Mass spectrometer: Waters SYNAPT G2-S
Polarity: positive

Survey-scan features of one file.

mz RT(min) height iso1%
146.975 9.18 2.8e2 -
135.987 9.18 2.1e2 -
138.966 9.18 1.9e2 -
237.145 9.18 1.2e2 -
118.079 9.18 1.2e2 -
230.889 9.20 2.3e2 -
125.090 9.20 2.2e2 -
199.146 9.20 2.0e2 -
247.168 9.20 1.9e2 -
109.963 9.20 1.7e2 -
236.163 9.22 4.2e2 -
119.080 9.22 2.7e2 -
315.088 9.22 2.2e2 -
163.034 9.22 1.9e2 -
271.152 9.24 3.4e2 -
175.072 9.24 2.6e2 -
179.060 9.24 2.5e2 -
218.928 9.24 2.1e2 -
447.304 9.24 2.1e2 -
158.957 9.24 1.9e2 -
105.063 9.24 1.6e2 -
199.175 9.24 1.5e2 -
308.214 9.24 1.5e2 -
137.091 9.24 1.4e2 -
101.934 9.24 1.2e2 -
221.071 9.28 3.2e2 -
225.909 9.28 2.4e2 -
227.123 9.28 2.0e2 -
216.125 9.28 1.6e2 -
193.156 9.28 1.6e2 -
221.112 9.28 1.5e2 -
131.080 9.28 1.5e2 -
126.965 9.29 3.8e2 -
140.956 9.29 1.6e2 -
114.960 9.29 1.2e2 -
194.114 9.31 4.3e2 -
89.933 9.31 3.9e2 -
87.997 9.31 2.9e2 -
236.166 9.32 3.4e2 -
114.964 9.32 3.0e2 -
124.080 9.32 2.7e2 -
161.007 9.32 2.1e2 -
249.145 9.34 2.9e2 -
156.037 9.34 2.5e2 -
291.158 9.34 2.2e2 -
284.295 9.34 2.2e2 -
218.106 9.34 1.6e2 -
195.908 9.35 4.6e2 -
413.276 9.35 3.4e2 -
269.103 9.35 2.4e2 -
117.065 9.35 2.2e2 -
112.962 9.35 1.9e2 -
397.169 9.35 1.9e2 -
255.158 9.35 1.4e2 -
323.161 9.35 1.4e2 -
111.038 9.35 1.4e2 -
235.129 9.37 3.0e2 -
257.172 9.37 2.6e2 -
215.887 9.37 1.5e2 -
213.161 9.37 1.2e2 -
124.950 9.39 2.1e2 -
175.145 9.39 1.7e2 -
209.928 9.39 1.6e2 -
207.137 9.42 2.2e2 -
213.887 9.42 1.9e2 -
106.031 9.42 1.8e2 -
222.125 9.42 1.8e2 -
265.180 9.42 1.6e2 -
122.958 9.42 1.5e2 -
131.945 9.45 2.6e2 -
126.954 9.45 2.5e2 -
467.179 9.45 2.0e2 -
161.129 9.45 2.0e2 -
192.143 9.45 1.7e2 -
243.881 9.45 1.5e2 -
429.257 9.45 1.3e2 -
209.150 9.50 2.4e2 -
265.140 9.50 2.1e2 -
312.330 9.50 2.0e2 -
237.149 9.50 1.7e2 -
187.122 9.50 1.1e2 -
233.113 9.52 4.3e2 -
245.135 9.52 4.2e2 -
165.123 9.52 2.6e2 -
97.955 9.52 2.3e2 -
290.860 9.52 1.8e2 -
139.069 9.52 1.8e2 -
161.090 9.52 1.7e2 -
175.108 9.52 1.5e2 -
92.960 9.52 1.5e2 -
232.889 9.52 1.4e2 -
213.107 9.54 4.0e2 -
323.082 9.54 3.6e2 -
414.279 9.54 1.2e2 -
231.097 9.54 1.0e2 -
146.975 9.54 9.9e1 -
197.914 9.56 1.7e2 -
149.090 9.56 1.4e2 -
104.064 9.56 1.2e2 -
313.204 9.56 1.2e2 -
371.211 9.58 4.1e2 -
197.125 9.58 2.0e2 -
268.910 9.58 1.2e2 -
157.079 9.60 4.3e2 -
263.163 9.60 2.1e2 -
147.075 9.60 1.8e2 -
144.986 9.60 1.2e2 -
483.167 9.62 2.8e2 -
185.111 9.62 2.3e2 -
251.124 9.64 3.2e2 -
145.030 9.64 2.6e2 -
163.034 9.64 2.3e2 -
313.163 9.64 2.1e2 -
153.085 9.64 2.0e2 -
268.189 9.64 2.0e2 -
179.101 9.64 1.6e2 -
237.145 9.64 1.5e2 -
261.147 9.66 2.4e2 -
149.018 9.66 2.3e2 -
505.348 9.66 2.1e2 -
109.963 9.66 1.9e2 -
173.093 9.66 1.4e2 -
266.154 9.70 3.4e2 -
357.177 9.70 2.6e2 -
90.500 9.70 1.9e2 -
81.063 9.70 1.9e2 -
116.970 9.72 2.1e2 -
266.149 9.72 1.8e2 -
471.230 9.72 1.5e2 -
230.887 9.72 1.2e2 -
169.082 9.72 1.0e2 -
175.144 9.73 4.1e2 -
491.297 9.73 2.9e2 -
228.195 9.73 2.9e2 -
199.148 9.73 1.9e2 -
121.095 9.73 1.8e2 -
213.887 9.73 1.1e2 -
151.917 9.73 1.0e2 -
211.128 9.75 4.3e2 -
284.295 9.75 3.8e2 -
174.145 9.75 3.4e2 -
192.945 9.75 2.2e2 -
91.047 9.75 2.0e2 -
413.276 9.76 3.9e2 -
243.885 9.76 3.7e2 -
140.990 9.76 3.6e2 -
312.329 9.76 2.5e2 -
181.929 9.76 2.2e2 -
126.954 9.76 1.9e2 -
124.950 9.76 1.8e2 -
175.072 9.76 1.3e2 -
215.888 9.76 1.2e2 -
307.191 9.76 1.1e2 -
249.145 9.76 1.0e2 -
249.184 9.78 1.5e2 -
309.209 9.79 4.1e2 -
124.958 9.79 4.0e2 -
263.162 9.79 3.1e2 -
102.948 9.79 2.1e2 -
239.161 9.79 1.6e2 -
179.105 9.79 8.9e1 -
233.077 9.80 3.8e2 -
253.139 9.80 2.8e2 -
172.129 9.80 2.3e2 -
100.503 9.80 2.2e2 -
163.071 9.80 2.0e2 -
105.947 9.80 2.0e2 -
267.156 9.80 1.7e2 -
315.180 9.80 1.5e2 -
131.998 9.80 1.0e2 -
173.075 9.81 4.6e2 -
293.212 9.81 2.8e2 -
172.973 9.81 2.3e2 -
231.121 9.81 1.8e2 -
97.984 9.81 1.3e2 -
205.084 9.81 1.2e2 -
295.192 9.83 2.1e2 -
174.143 9.83 1.8e2 -
381.151 9.86 4.1e2 -
221.153 9.86 1.6e2 -
343.177 9.90 4.6e2 -
195.910 9.90 3.2e2 -
156.886 9.90 2.6e2 -
251.161 9.90 2.2e2 -
301.181 9.90 1.9e2 -
192.139 9.90 1.8e2 -
345.209 9.90 1.6e2 -
265.177 9.90 1.6e2 -
191.102 9.90 1.5e2 -
218.151 9.91 3.5e2 -
241.883 9.91 3.0e2 -
209.112 9.93 4.4e2 -
203.102 9.93 2.2e2 -
413.145 9.93 1.8e2 -
361.184 9.93 1.5e2 -
231.172 9.94 4.0e2 -
125.980 9.94 3.6e2 -
163.070 9.94 2.7e2 -
657.339 9.96 1.6e2 -
123.111 10.00 4.4e2 -
